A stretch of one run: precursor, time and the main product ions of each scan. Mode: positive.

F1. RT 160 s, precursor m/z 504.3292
131.067:3 133.083:7 177.111:6 292.168:5 350.217:3 459.278:19 460.281:5 486.291:10 487.289:3 504.335:100

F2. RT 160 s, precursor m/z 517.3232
174.110:26 218.137:75 262.162:56 306.189:59 350.216:36 394.242:33 438.282:15 482.300:19 500.301:100 501.306:50

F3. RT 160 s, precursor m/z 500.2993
174.109:22 218.137:48 262.162:67 263.167:22 306.189:100 350.219:36 394.236:31 482.296:17 486.285:41 497.232:17

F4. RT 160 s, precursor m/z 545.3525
204.119:34 218.141:24 248.151:18 292.174:22 336.199:25 380.226:36 500.300:38 502.326:25 530.314:100 531.318:19

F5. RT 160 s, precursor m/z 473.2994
89.056:6 133.085:21 177.109:15 221.133:4 459.280:100

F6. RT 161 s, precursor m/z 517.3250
174.110:10 218.136:26 262.163:48 306.190:69 307.193:12 350.215:39 394.237:27 473.251:10 500.305:100 501.303:26

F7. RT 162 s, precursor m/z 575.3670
160.095:10 204.122:17 248.147:21 292.172:26 336.200:20 380.224:17 424.254:13 502.312:8 530.315:100 531.318:24

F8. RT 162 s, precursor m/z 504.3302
133.085:7 175.095:2 177.109:4 204.119:2 459.278:20 460.278:4 486.291:16 487.292:3 488.310:3 504.337:100

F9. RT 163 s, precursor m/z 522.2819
133.085:10 135.004:15 227.997:11 241.108:10 339.007:11 474.261:12 490.989:15 519.316:32 520.336:20 522.286:100

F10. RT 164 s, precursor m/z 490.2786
89.062:4 103.037:13 133.083:13 147.062:5 177.109:9 191.091:5 279.143:6 473.256:87 474.259:14 490.285:100

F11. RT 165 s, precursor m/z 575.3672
158.110:16 204.119:22 248.140:21 292.111:17 322.185:15 336.184:22 530.316:100 531.320:32 560.332:64 566.298:17

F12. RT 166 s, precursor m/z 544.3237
218.134:48 262.162:79 306.188:60 350.216:100 351.216:19 394.242:65 438.265:34 503.301:25 541.274:18 544.331:97

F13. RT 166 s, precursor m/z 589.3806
204.119:18 262.166:16 292.175:22 336.203:29 350.214:14 380.226:19 544.330:39 545.333:18 574.340:100 575.343:16

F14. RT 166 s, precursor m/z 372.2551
93.067:25 132.101:31 151.098:22 176.976:16 177.116:23 249.164:19 315.205:21 330.969:17 355.231:100 356.239:49

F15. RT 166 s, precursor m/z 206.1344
76.080:55 152.001:35 170.113:79 188.123:100

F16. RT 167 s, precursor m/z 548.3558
89.055:2 133.083:8 177.111:2 221.136:3 263.167:2 306.189:1 503.304:14 504.310:5 530.333:2 548.361:100

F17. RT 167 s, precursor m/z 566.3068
134.088:3 217.107:2 242.046:3 261.128:4 305.156:3 509.492:3 546.339:3 563.802:4 564.340:2 566.310:100

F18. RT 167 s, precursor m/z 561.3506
163.099:9 218.136:22 262.157:20 306.190:46 350.215:40 394.248:20 503.309:9 544.330:100 545.297:9 545.333:20

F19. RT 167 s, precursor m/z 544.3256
262.160:65 306.185:100 350.215:89 351.212:20 394.241:51 395.247:22 502.316:36 530.315:50 541.262:54 544.332:74

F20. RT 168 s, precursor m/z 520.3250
89.057:7 133.083:13 177.110:5 221.136:4 503.303:67 504.306:18 505.304:3 520.330:100

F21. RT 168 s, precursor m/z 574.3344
204.122:7 248.144:15 292.173:28 336.201:28 352.226:7 380.221:15 424.258:19 546.347:9 558.301:8 574.340:100

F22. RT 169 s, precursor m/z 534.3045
103.038:13 133.082:13 163.098:4 175.093:6 265.155:4 279.143:5 280.134:4 517.284:52 518.286:19 534.311:100

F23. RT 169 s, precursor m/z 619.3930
248.144:18 292.172:42 336.196:65 380.226:40 424.246:13 540.004:20 546.352:16 574.335:100 575.342:40 604.359:23

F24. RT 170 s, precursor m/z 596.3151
144.069:9 199.063:9 235.106:9 462.759:9 572.538:11 577.324:15 581.979:12 591.504:8 593.327:8 596.321:100

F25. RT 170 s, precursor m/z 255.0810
89.058:11 149.020:12 173.080:7 175.096:34 181.122:9 193.047:100 194.052:28 195.181:9 209.055:36 238.079:11

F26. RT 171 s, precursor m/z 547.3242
89.057:14 103.035:10 133.084:43 134.090:4 177.109:24 221.138:13 265.164:7 503.312:5 531.279:4 547.329:100

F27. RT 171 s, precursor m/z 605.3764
218.131:11 262.163:32 306.189:58 307.189:8 350.214:53 351.222:15 394.234:36 438.263:28 588.356:100 589.359:27

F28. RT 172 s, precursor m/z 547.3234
89.058:13 133.085:37 134.089:5 175.093:9 177.110:22 221.137:12 265.158:9 309.184:5 353.215:7 547.329:100

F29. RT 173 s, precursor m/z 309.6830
89.064:21 160.093:25 186.105:25 204.122:56 220.169:21 247.096:23 248.147:100 249.158:24 264.182:31 292.179:78

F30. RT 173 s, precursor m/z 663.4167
248.145:22 292.170:39 293.179:15 308.198:12 336.200:30 380.229:23 424.257:33 468.274:11 618.367:100 619.374:25

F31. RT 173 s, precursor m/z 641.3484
106.053:4 107.053:5 307.173:7 330.139:5 552.819:4 595.146:6 606.132:7 638.380:5 639.585:5 641.351:100

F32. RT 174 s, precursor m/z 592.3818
133.083:11 147.057:9 185.159:10 197.075:9 283.957:10 352.184:9 395.255:10 547.327:10 589.822:9 592.389:100

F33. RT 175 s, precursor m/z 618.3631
181.101:85 228.117:57 248.140:60 285.178:58 298.159:63 329.957:100 331.961:59 382.019:59 398.082:57 558.023:78

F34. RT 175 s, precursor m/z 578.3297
103.036:30 185.993:7 188.125:7 191.091:13 367.198:9 561.308:39 573.618:11 575.291:8 576.349:13 578.335:100

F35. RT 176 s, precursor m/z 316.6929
89.058:30 90.061:28 133.085:34 134.086:24 144.073:25 166.093:50 262.161:57 306.190:100 307.189:32 315.144:27

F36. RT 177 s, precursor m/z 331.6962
116.065:70 158.983:29 171.117:27 203.045:38 204.116:27 230.132:27 248.150:55 264.187:37 292.169:100 293.192:30

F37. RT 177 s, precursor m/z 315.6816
103.034:33 105.031:35 133.080:55 144.075:85 183.077:50 188.102:50 210.114:36 306.196:32 307.166:100 307.675:37

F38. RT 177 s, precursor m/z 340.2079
89.056:100 177.109:36 205.110:25 223.147:27 248.152:98 275.111:29 292.168:45 323.068:38 331.701:83 336.195:38

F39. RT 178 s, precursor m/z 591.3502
133.083:32 177.109:14 221.149:16 250.154:10 315.049:9 338.215:17 547.320:14 575.342:25 576.341:8 591.359:100

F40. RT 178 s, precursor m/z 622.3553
87.043:4 103.035:8 133.087:4 147.060:6 177.112:5 221.133:6 605.340:27 606.342:4 607.333:4 622.359:100

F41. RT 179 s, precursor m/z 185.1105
127.092:100 139.106:75 150.040:76 163.101:74

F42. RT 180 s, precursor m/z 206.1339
107.082:12 170.118:9 188.120:7 206.137:100

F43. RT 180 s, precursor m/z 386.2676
147.101:17 191.144:11 211.049:14 219.157:11 336.197:11 346.065:11 350.709:11 369.245:100 370.250:32 386.273:24

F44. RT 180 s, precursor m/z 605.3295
120.080:100 323.167:71 340.162:86 354.064:87 374.233:74 438.243:78 443.026:89 461.012:78 549.015:73 559.322:82

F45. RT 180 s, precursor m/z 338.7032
89.058:30 133.085:100 156.102:82 173.094:30 210.117:41 262.173:30 306.156:32 306.184:95 329.191:33 337.164:37

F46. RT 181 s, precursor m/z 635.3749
89.059:16 133.084:33 175.095:10 177.111:24 219.123:8 221.137:16 265.164:7 309.189:18 353.217:7 635.380:100

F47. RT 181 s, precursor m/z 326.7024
89.058:39 124.078:19 131.067:21 133.083:98 151.094:17 177.111:100 188.093:17 221.135:30 265.161:20 285.269:37

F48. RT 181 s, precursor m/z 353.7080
89.057:100 103.069:55 146.052:52 212.082:52 262.124:64 292.166:57 293.178:52 310.175:55 335.136:53 336.196:88

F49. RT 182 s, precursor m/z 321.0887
89.043:17 101.055:14 133.081:32 188.001:13 191.118:9 192.100:19 215.055:10 238.126:13 265.185:18 321.093:100

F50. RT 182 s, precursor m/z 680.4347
83.021:7 86.096:7 178.111:8 225.138:9 476.283:7 566.822:8 623.190:7 642.992:8 678.335:7 680.440:100

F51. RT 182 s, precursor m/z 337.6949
89.055:92 89.071:47 103.057:48 133.076:100 134.085:55 217.046:54 240.102:68 254.140:66 303.010:46 329.186:100

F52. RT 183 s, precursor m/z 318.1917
89.061:13 117.090:30 130.086:13 133.083:100 135.080:17 151.095:9 177.108:36 215.107:7 264.081:19 318.193:10

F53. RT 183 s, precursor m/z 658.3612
204.076:13 322.172:13 362.021:13 377.039:14 423.144:11 492.244:11 605.682:17 613.334:17 656.582:20 658.368:100

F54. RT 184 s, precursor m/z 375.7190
89.058:59 160.090:37 220.144:79 248.148:84 283.171:51 292.171:100 306.187:50 336.197:65 337.206:62 360.722:35

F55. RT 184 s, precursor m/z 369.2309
89.057:43 105.078:37 133.088:55 262.168:100 267.075:39 283.173:35 289.144:35 306.189:83 350.215:94 351.221:36

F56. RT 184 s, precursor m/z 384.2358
117.055:40 133.080:44 133.102:35 177.105:58 292.172:47 309.186:50 353.715:36 376.732:73 380.221:100 382.701:55

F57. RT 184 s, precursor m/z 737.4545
161.087:20 262.161:65 350.217:67 394.253:30 438.271:29 482.293:24 484.314:17 526.319:18 720.439:100 721.445:58

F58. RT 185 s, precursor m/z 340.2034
89.057:65 124.079:17 133.085:100 151.092:10 155.097:9 168.106:8 177.112:43 221.138:12 265.162:15 340.202:7

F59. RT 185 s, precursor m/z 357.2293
89.060:47 133.084:100 134.084:20 175.101:28 177.109:46 250.152:20 293.131:42 340.210:80 348.734:21 351.196:50

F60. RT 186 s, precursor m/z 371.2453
89.059:96 235.131:47 235.948:43 239.152:45 240.058:41 263.121:57 308.762:43 334.172:56 351.184:68 369.177:100

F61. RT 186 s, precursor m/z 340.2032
89.057:43 90.061:25 133.084:100 133.115:19 168.073:19 177.107:36 206.135:18 228.128:19 259.172:25 324.049:22

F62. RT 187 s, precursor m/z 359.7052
108.993:34 171.097:41 177.099:34 188.090:46 193.060:34 199.126:62 243.104:35 285.141:37 351.195:100 352.202:40

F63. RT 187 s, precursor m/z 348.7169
89.058:61 103.037:66 119.065:16 133.083:100 155.101:27 177.113:20 179.112:21 191.100:18 255.130:22 287.171:19

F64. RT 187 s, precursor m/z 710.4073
103.039:7 131.065:5 133.088:7 144.064:3 147.066:8 191.090:5 207.130:4 693.391:12 694.398:7 710.415:100

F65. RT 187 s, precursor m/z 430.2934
121.094:18 132.108:15 193.120:16 207.146:15 228.123:20 245.054:16 408.747:16 413.271:100 414.284:23 430.300:67

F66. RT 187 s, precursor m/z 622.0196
133.089:5 167.943:9 168.009:9 181.057:5 257.113:5 331.953:10 477.995:9 496.267:5 540.005:11 622.025:100

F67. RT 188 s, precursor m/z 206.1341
76.072:5 170.097:3 171.099:12 186.949:3 188.103:3 188.128:4 189.110:21 189.208:1 204.117:4 206.135:100

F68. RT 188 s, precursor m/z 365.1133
89.055:70 90.061:16 103.036:36 131.074:18 133.082:100 133.103:23 151.062:26 177.109:54 342.976:19 363.186:18

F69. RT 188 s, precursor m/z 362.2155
80.054:13 89.058:67 133.084:100 133.104:10 155.097:17 177.111:53 193.051:41 194.057:14 221.134:12 265.160:10

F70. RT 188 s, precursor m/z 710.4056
103.037:100 133.082:43 177.110:47 383.063:38 384.133:33 469.752:36 606.326:31 691.346:35 693.394:52 699.123:37

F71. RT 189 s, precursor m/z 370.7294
89.058:75 102.062:16 124.088:23 133.084:100 155.101:20 177.110:72 195.121:21 199.121:26 221.142:39 362.229:36

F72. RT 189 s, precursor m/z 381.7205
89.057:30 133.085:100 166.089:54 177.110:57 195.120:18 221.135:19 327.182:24 359.186:23 362.217:35 373.210:60

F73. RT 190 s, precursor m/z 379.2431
89.059:69 133.086:67 177.112:42 188.100:34 243.149:33 306.144:24 318.690:26 362.222:100 370.730:61 373.220:31

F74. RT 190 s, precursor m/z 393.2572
89.060:29 109.065:17 133.083:19 159.102:12 170.018:17 336.187:14 375.174:13 377.321:16 391.195:100 391.703:30

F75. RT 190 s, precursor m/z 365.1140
89.063:19 177.115:23 201.127:20 217.072:19 218.963:32 219.097:36 289.175:24 305.029:19 309.148:22 365.118:100

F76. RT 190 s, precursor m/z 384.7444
103.040:71 103.074:54 133.083:100 177.119:46 177.141:46 181.080:54 221.139:55 264.162:59 317.702:57 373.720:55

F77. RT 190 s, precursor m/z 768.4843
133.085:66 189.072:52 195.088:51 201.138:62 253.085:68 414.266:49 487.479:100 503.086:61 707.385:50 742.393:60

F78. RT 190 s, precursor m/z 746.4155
165.066:70 228.121:82 423.237:62 468.165:67 580.229:57 670.259:65 702.885:58 704.834:70 743.825:65 744.218:100

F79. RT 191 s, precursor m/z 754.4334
103.038:53 133.082:30 147.030:24 177.112:53 223.056:28 268.162:26 313.182:25 323.162:28 737.420:100 738.412:44

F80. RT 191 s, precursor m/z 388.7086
103.039:100 177.117:84 191.086:70 275.147:50 317.183:50 318.195:50 353.221:62 366.172:51 377.718:49 380.228:98

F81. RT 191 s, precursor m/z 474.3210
103.073:23 133.082:43 191.125:16 221.030:15 223.103:19 235.156:19 246.066:17 349.217:15 457.299:100 474.320:59

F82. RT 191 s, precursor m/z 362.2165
97.063:96 177.113:100 192.840:76 193.049:58 209.188:59 215.180:64 279.194:69 287.015:89 305.152:75 343.158:76

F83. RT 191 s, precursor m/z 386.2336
89.058:51 90.061:10 133.084:100 134.086:11 177.111:38 221.136:13 239.146:7 243.147:8 331.183:8 371.216:9

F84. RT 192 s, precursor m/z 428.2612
175.095:42 204.119:39 252.166:45 296.196:39 337.197:61 344.227:38 404.188:41 413.165:38 419.766:44 424.247:100

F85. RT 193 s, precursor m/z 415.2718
87.041:59 89.057:50 108.093:57 125.060:43 133.089:55 175.100:100 177.108:46 227.149:50 229.121:41 323.210:41

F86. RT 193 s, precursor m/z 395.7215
89.058:38 133.086:100 133.119:29 145.079:31 147.066:40 166.090:72 177.111:97 210.115:58 382.187:32 384.740:29

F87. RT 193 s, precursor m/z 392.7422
80.053:19 89.059:81 103.037:25 133.082:80 177.110:100 199.123:23 221.135:51 243.151:22 384.233:23 384.737:20

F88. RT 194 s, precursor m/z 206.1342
76.074:94 117.088:30 170.113:73 188.108:100 188.122:82

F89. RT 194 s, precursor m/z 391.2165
89.058:36 102.063:28 103.037:28 133.085:100 147.066:33 155.097:20 168.103:23 177.108:53 180.119:23 197.138:22

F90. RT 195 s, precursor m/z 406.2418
89.058:70 102.063:11 133.084:100 177.109:62 193.046:45 194.050:16 199.120:21 221.135:49 265.166:12 406.246:24

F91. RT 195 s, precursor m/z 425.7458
89.057:48 133.083:79 177.110:64 221.135:18 254.137:16 265.164:29 406.249:16 415.266:22 417.237:100 417.741:32

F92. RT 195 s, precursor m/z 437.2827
89.059:100 133.086:54 178.046:19 224.995:19 283.166:18 288.208:20 295.209:22 339.979:17 395.145:17 428.791:19

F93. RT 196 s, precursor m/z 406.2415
89.058:81 103.031:15 133.083:100 177.112:59 178.113:23 193.049:31 200.124:21 219.122:21 360.117:17 406.244:49

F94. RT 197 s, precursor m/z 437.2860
89.058:81 103.041:12 133.084:47 134.084:18 177.112:54 221.133:19 309.185:19 353.212:15 435.220:100 435.719:35

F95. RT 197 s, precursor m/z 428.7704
89.058:83 103.039:13 133.083:100 165.125:11 177.111:74 186.054:13 199.120:13 221.137:21 310.694:18 422.738:13

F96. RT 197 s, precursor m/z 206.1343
76.073:11 159.066:8 170.111:6 178.121:10 188.128:5 194.943:5 206.137:100

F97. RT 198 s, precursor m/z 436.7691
89.058:100 133.083:97 177.111:45 199.121:16 221.136:30 243.148:25 309.187:20 428.261:15 435.216:18 436.765:19

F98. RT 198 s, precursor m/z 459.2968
87.041:44 90.063:41 131.069:71 133.076:39 177.111:100 228.117:39 307.212:37 323.218:38 450.799:86 457.210:40

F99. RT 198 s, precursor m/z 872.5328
89.056:6 133.085:24 175.093:5 177.111:22 310.152:6 719.784:6 855.515:9 870.514:6 870.590:6 872.543:100

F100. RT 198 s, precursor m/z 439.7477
89.057:83 133.084:100 166.087:21 177.110:54 188.101:24 210.112:34 221.133:24 245.140:21 428.757:54 437.220:26

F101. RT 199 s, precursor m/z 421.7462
89.060:69 102.064:40 103.073:38 104.041:39 133.087:34 166.919:36 190.125:37 309.187:36 419.225:54 420.226:100

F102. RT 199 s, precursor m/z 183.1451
141.955:4 156.136:90 157.141:11 159.968:6 183.147:100

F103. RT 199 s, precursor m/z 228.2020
149.055:23 156.136:20 183.148:100 184.154:12 191.899:13 204.967:14 209.157:13 211.091:12 228.206:30

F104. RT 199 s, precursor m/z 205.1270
102.053:1 178.114:10 186.105:2 187.075:5 188.090:6 188.130:4 205.128:100

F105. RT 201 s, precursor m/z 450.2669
89.058:89 103.039:15 133.084:100 155.099:12 177.109:95 193.049:41 199.125:20 221.137:39 243.147:15 431.191:17

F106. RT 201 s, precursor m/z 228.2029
181.125:54 183.143:72 209.110:27 228.205:100

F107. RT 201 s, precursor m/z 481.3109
95.045:39 103.028:58 133.083:54 177.120:41 223.161:58 239.155:52 353.241:45 472.807:100 473.325:42 479.752:50

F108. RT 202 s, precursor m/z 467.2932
89.059:82 103.037:67 133.085:100 177.111:62 199.127:37 221.138:46 235.109:24 323.167:30 458.781:52 461.255:30

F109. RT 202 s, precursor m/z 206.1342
97.058:14 102.052:4 103.076:10 170.116:12 173.038:6 179.101:5 188.126:10 206.136:100

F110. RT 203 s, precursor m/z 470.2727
87.043:15 89.058:91 133.085:100 155.095:31 161.116:11 177.111:60 199.124:12 221.135:26 309.192:10 468.156:17

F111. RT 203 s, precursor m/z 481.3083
89.058:64 133.084:100 177.110:73 188.101:20 221.137:32 243.147:15 265.163:14 287.177:11 479.244:37 479.742:12

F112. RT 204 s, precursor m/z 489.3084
89.057:51 133.084:100 177.112:42 193.047:66 232.128:17 471.313:50 475.214:20 480.799:41 481.298:18 483.277:34

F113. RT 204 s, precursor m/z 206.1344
91.055:98 142.965:47 170.118:74 178.117:26 188.125:100

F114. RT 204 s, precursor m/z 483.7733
87.043:20 89.055:34 133.084:100 166.101:21 175.098:21 177.111:68 178.113:21 221.136:42 232.127:23 377.216:24

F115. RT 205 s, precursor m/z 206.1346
76.083:14 102.052:10 115.071:18 133.102:8 170.117:23 178.114:4 206.137:100

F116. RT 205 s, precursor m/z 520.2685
132.092:17 133.086:64 177.107:28 183.065:17 355.226:17 363.914:17 516.783:27 517.280:52 517.775:24 520.274:100

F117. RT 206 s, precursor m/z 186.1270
84.041:18 105.070:25 107.084:25 127.093:21 145.106:46 161.966:16 163.111:100 164.115:35 181.127:43 186.129:49

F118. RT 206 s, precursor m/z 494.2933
87.041:16 89.057:45 133.082:100 175.096:16 177.109:85 193.046:37 221.140:19 243.147:16 281.101:24 475.211:21

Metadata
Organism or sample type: Homo sapiens
Instrument: maXis
Preparation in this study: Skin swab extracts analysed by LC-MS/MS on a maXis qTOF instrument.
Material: skin swab extract
Study: skin swabs
Keywords: skin swabs, lesions
